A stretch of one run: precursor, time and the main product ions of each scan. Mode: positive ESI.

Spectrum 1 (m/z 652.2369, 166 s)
184.0723,"272"
517.2811,"38"
579.2271,"43"
585.2289,"20"
610.2850,"67"
626.2519,"21"
627.2485,"388"
627.3538,"21"
627.4192,"25"
627.4630,"37"
628.2353,"37"
633.2593,"31"
635.2888,"1000"
637.3029,"35"

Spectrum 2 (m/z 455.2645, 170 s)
220.9735,"32"
321.2122,"125"
321.2414,"23"
339.2209,"1000"
357.2334,"212"
380.2477,"25"
381.2782,"53"
395.2470,"250"
395.2707,"39"
399.2773,"26"
455.2688,"694"

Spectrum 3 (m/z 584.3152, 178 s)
131.0841,"33"
159.0796,"313"
175.0146,"86"
231.0748,"78"
253.1214,"49"
371.2265,"23"
383.3259,"20"
483.1917,"146"
501.2948,"260"
539.2551,"879"
560.1420,"32"
560.3679,"398"
560.4099,"23"
584.3125,"1000"

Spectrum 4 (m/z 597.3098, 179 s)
59.0619,"167"
159.0789,"82"
175.0145,"33"
231.0789,"28"
455.1319,"82"
483.1922,"82"
483.2234,"32"
501.2852,"31"
537.2873,"54"
539.2540,"559"
560.3636,"34"
584.3143,"478"
584.4846,"26"
597.3063,"1000"

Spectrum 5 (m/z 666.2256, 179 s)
136.0873,"25"
344.3075,"33"
369.3493,"24"
444.2832,"26"
455.1305,"33"
537.2813,"20"
539.2576,"56"
554.2479,"87"
556.2501,"49"
584.3162,"69"
597.2684,"70"
597.3054,"566"
597.4516,"149"
666.2158,"1000"

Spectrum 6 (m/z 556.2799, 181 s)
159.0795,"227"
175.0145,"80"
223.0623,"60"
231.0794,"49"
299.0666,"56"
301.0627,"45"
357.0692,"144"
371.1016,"77"
371.2294,"55"
372.1029,"64"
373.1021,"255"
483.1936,"98"
539.2567,"1000"
539.3909,"474"

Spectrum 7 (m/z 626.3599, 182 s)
88.1128,"32"
498.1487,"31"
557.1644,"201"
614.2050,"22"
616.1782,"1000"
626.3633,"215"

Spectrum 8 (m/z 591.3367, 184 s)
59.0615,"121"
119.0869,"55"
397.2003,"33"
411.1836,"30"
435.1696,"23"
436.1758,"34"
531.2753,"252"
532.2808,"133"
546.2805,"29"
574.3226,"74"
576.3278,"49"
589.3262,"1000"
591.3389,"398"

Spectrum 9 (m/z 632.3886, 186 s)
102.1269,"106"
196.0307,"54"
199.0183,"67"
219.1742,"64"
397.1995,"67"
431.3878,"469"
531.2739,"294"
533.2866,"56"
542.1429,"52"
545.2823,"60"
607.4126,"81"
624.4457,"317"
624.4801,"67"
630.3971,"1000"

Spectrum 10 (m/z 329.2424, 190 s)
138.1092,"16"
233.0314,"94"
284.3010,"23"
293.2419,"23"
327.0782,"153"
327.1942,"148"
327.2881,"560"
327.3222,"12"
329.2429,"1000"

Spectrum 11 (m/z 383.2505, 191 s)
323.2285,"101"
341.2350,"515"
359.2460,"422"
367.2814,"1000"
369.2888,"588"
383.2556,"322"

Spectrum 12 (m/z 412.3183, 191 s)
275.2579,"96"
341.2367,"851"
352.3142,"269"
359.2470,"673"
364.2567,"30"
367.2838,"1000"
369.2898,"446"
383.2549,"517"
383.2829,"179"
383.3302,"448"
394.2922,"41"
395.2693,"62"
401.2932,"130"
412.3182,"94"

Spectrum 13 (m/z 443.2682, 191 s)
309.2115,"97"
323.2231,"103"
327.2196,"344"
341.2364,"1000"
345.2318,"335"
359.2465,"767"
367.2837,"163"
369.2882,"130"
383.2480,"291"
383.2787,"133"
401.2545,"125"
401.2806,"103"
436.3401,"159"
443.2712,"476"

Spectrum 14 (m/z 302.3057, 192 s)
109.1173,"1000"
139.1124,"282"
199.9877,"339"

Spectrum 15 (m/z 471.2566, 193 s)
301.1373,"25"
364.2853,"27"
374.2269,"104"
374.2495,"41"
413.2628,"250"
413.2779,"104"
439.3192,"1000"
439.3658,"22"
454.2205,"61"
471.2559,"804"

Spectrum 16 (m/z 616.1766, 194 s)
203.1438,"45"
219.1743,"1000"
552.4033,"27"
557.1622,"95"
580.3785,"37"
597.3989,"260"
616.1768,"808"

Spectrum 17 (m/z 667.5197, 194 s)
219.1742,"104"
327.2190,"42"
341.2374,"49"
345.2324,"35"
359.2461,"40"
383.2482,"23"
498.1540,"49"
557.1633,"176"
580.3754,"22"
597.3986,"96"
607.5003,"77"
616.1763,"1000"
616.3432,"52"
667.5164,"407"

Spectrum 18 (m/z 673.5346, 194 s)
327.2200,"122"
329.2420,"1000"
341.2351,"143"
345.2305,"101"
359.2499,"83"
367.2824,"141"
389.2648,"54"
557.1593,"159"
597.4000,"86"
607.5001,"106"
616.1780,"682"
616.3533,"50"
667.5176,"757"
673.5385,"410"

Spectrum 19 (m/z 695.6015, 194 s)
329.2433,"532"
345.2329,"32"
350.3083,"46"
351.3082,"1000"
367.2818,"94"
369.3189,"27"
389.2615,"30"
580.5389,"26"
607.4899,"36"
616.1796,"230"
667.5097,"143"
673.5354,"241"
676.2324,"40"
695.5994,"283"

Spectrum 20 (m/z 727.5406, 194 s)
327.2216,"48"
329.2423,"86"
341.2338,"47"
345.2307,"62"
351.3080,"517"
359.2485,"42"
383.2503,"65"
443.2678,"199"
607.4957,"81"
667.5185,"1000"
673.5300,"57"
695.4802,"40"
695.6023,"111"
727.5396,"86"

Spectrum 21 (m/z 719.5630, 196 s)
184.0728,"20"
413.2682,"16"
559.1753,"18"
618.1827,"125"
618.3300,"630"
659.2912,"28"
677.2980,"31"
678.2443,"16"
719.5600,"1000"

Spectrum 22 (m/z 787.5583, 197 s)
184.0733,"112"
327.2178,"106"
345.2315,"96"
383.2458,"49"
401.2553,"57"
443.2679,"622"
461.2808,"47"
635.4891,"66"
653.5002,"49"
667.5192,"170"
719.3406,"58"
719.5596,"714"
727.5377,"270"
787.5624,"1000"

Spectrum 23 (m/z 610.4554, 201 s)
184.0729,"64"
369.3369,"44"
515.3109,"738"
534.3924,"43"
552.4033,"643"
574.3849,"1000"
610.4555,"79"

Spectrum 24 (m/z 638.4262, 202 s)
59.0621,"186"
165.0305,"106"
184.0738,"63"
353.1875,"169"
354.1939,"206"
552.4065,"235"
574.3862,"69"
581.2871,"62"
582.2495,"89"
582.2849,"236"
610.4629,"67"
620.4727,"98"
625.4319,"629"
638.4282,"1000"

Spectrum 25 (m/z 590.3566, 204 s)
184.0730,"263"
369.3382,"26"
531.2820,"58"
534.3903,"136"
552.4006,"1000"
590.3558,"283"

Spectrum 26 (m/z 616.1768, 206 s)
184.0730,"76"
498.1517,"18"
557.1616,"122"
560.4092,"58"
578.4176,"685"
616.1769,"1000"

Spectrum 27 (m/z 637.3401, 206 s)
353.1865,"81"
393.0835,"25"
498.1510,"28"
525.2178,"28"
557.1655,"193"
578.4164,"132"
581.2802,"139"
616.1778,"1000"
616.4800,"25"

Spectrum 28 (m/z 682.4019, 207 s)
353.1891,"60"
525.2137,"37"
531.2734,"23"
581.2783,"127"
600.4026,"22"
637.3393,"979"
659.2920,"1000"
665.3407,"29"
677.2997,"86"

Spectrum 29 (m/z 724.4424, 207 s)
88.1132,"82"
353.1898,"28"
525.2177,"14"
581.2787,"68"
637.3396,"298"
659.2842,"22"
659.3221,"27"
665.3443,"16"
680.1930,"10"
682.3646,"492"
707.3849,"12"
724.4377,"1000"

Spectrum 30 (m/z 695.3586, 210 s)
59.0616,"44"
353.1870,"23"
581.2447,"29"
581.2764,"44"
637.3048,"1000"
654.3337,"105"
695.3599,"508"

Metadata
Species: Mus musculus
Sample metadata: treatment: maternal Western diet plus BPA; time: 10 months; material: plasma
Dataset: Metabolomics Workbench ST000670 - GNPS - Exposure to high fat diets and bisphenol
